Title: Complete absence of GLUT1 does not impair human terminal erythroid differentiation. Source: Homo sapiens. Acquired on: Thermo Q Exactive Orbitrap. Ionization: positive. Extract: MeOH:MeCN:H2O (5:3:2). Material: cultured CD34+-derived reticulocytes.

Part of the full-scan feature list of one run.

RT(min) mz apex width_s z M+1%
1.83 227.1642 5.4e4 4 - -
1.83 265.0351 5.3e4 2 - -
1.83 153.0547 4.2e4 2 - -
1.83 226.0420 4.0e4 2 - -
1.83 187.0966 3.6e4 9 - -
1.83 180.9898 3.5e4 12 - -
1.83 125.9725 3.5e4 9 - -
1.83 250.0379 3.4e4 2 - -
1.83 299.1487 3.2e4 2 - -
1.83 142.9912 3.2e4 7 - -
1.83 91.0579 2.9e4 11 - -
1.83 207.0323 2.7e4 2 - -
1.83 157.1223 2.5e4 13 - -
1.83 128.1071 2.4e4 2 - -
1.83 223.1331 2.3e4 2 - -
1.83 140.9856 2.1e4 5 - -
1.83 101.0118 2.1e4 3 - -
1.83 92.0375 1.9e4 2 - -
1.83 188.9785 1.8e4 6 - -
1.84 110.5222 2.4e5 12 - -
1.84 174.9568 1.9e5 8 - -
1.84 68.9944 1.6e5 9 - -
1.84 168.0549 1.4e5 2 - -
1.84 186.9810 1.4e5 9 - -
1.84 133.0135 1.3e5 2 - -
1.84 184.0580 1.3e5 10 - -
1.84 199.1692 1.2e5 3 - -
1.84 75.0270 1.1e5 2 - -
1.84 89.0090 1.0e5 8 - -
1.84 169.0521 9.7e4 2 - -
1.84 98.0142 9.3e4 11 - -
1.84 174.9534 8.8e4 10 - -
1.84 345.2268 8.6e4 3 - -
1.84 112.5199 8.3e4 4 - -
1.84 78.9998 8.3e4 8 - -
1.84 134.0213 8.2e4 2 - -
1.84 169.0346 7.8e4 2 - -
1.84 116.0530 6.8e4 10 - -
1.84 139.1117 6.5e4 4 - -
1.84 108.0233 5.4e4 12 - -
1.84 239.1614 5.3e4 2 - -
1.84 153.9934 4.9e4 10 - -
1.84 121.1015 4.7e4 13 - -
1.84 165.0912 4.6e4 7 - -
1.84 140.9617 4.5e4 7 - -
1.84 92.5041 4.5e4 7 - -
1.84 209.1537 4.0e4 7 - -
1.84 181.9882 3.7e4 9 - -
1.84 70.9922 3.6e4 4 - -
1.84 193.1224 3.5e4 9 - -
1.84 91.0065 3.0e4 7 - -
1.84 160.9837 2.3e4 6 - -
1.84 199.0969 2.2e4 2 - -
1.84 142.9836 2.2e4 6 - -
1.84 240.0864 2.0e5 2 - -
1.84 113.0171 1.6e5 7 - -
1.84 151.1117 1.5e5 2 - -
1.84 143.9590 1.5e5 8 - -
1.84 169.1222 1.4e5 2 - -
1.84 133.9303 1.1e5 8 - -
1.84 242.1020 8.4e4 2 - -
1.84 140.9957 8.0e4 8 - -
1.84 134.0713 6.5e4 2 - -
1.84 100.0145 5.3e4 15 - -
1.84 138.9801 3.9e4 11 - -
1.84 100.9573 3.7e4 8 - -
1.84 128.9631 3.5e4 7 - -
1.84 178.9493 3.5e4 7 - -
1.84 812.5435 3.4e4 15 - -
1.84 135.9257 3.1e4 7 - -
1.84 79.9975 3.0e4 8 - -
1.84 161.9696 2.6e4 8 - -
1.84 135.0807 2.6e4 10 - -
1.84 135.9275 2.0e4 6 - -
1.84 217.9792 1.7e4 6 - -
1.85 309.2268 2.0e5 2 - -
1.85 109.5220 1.9e5 8 - -
1.85 184.0967 1.1e5 2 - -
1.85 219.0568 1.0e5 2 - -
1.85 69.9946 6.3e4 8 - -
1.85 91.0093 5.8e4 7 - -
1.85 101.5093 5.5e4 11 - -
1.85 130.5218 5.2e4 11 - -
1.85 283.0301 2.7e4 2 - -
1.85 119.9573 2.3e4 5 - -
1.85 137.9229 1.8e4 3 - -
1.86 212.1644 2.2e5 1 - -
1.86 145.1223 1.7e5 2 - -
1.86 166.0862 1.4e5 3 - -
1.86 146.0600 1.4e5 2 - -
1.86 217.1071 1.1e5 2 - -
1.86 67.0551 1.0e5 2 - -
1.86 98.9619 1.0e5 8 - -
1.86 528.2364 7.9e4 2 - -
1.86 230.1749 6.2e4 1 - -
1.86 239.0889 5.6e4 3 - -
1.86 197.1174 4.4e4 7 - -
1.86 251.1253 2.6e4 10 - -
1.86 257.1366 1.8e4 2 - -
1.86 107.0707 1.6e5 2 - -
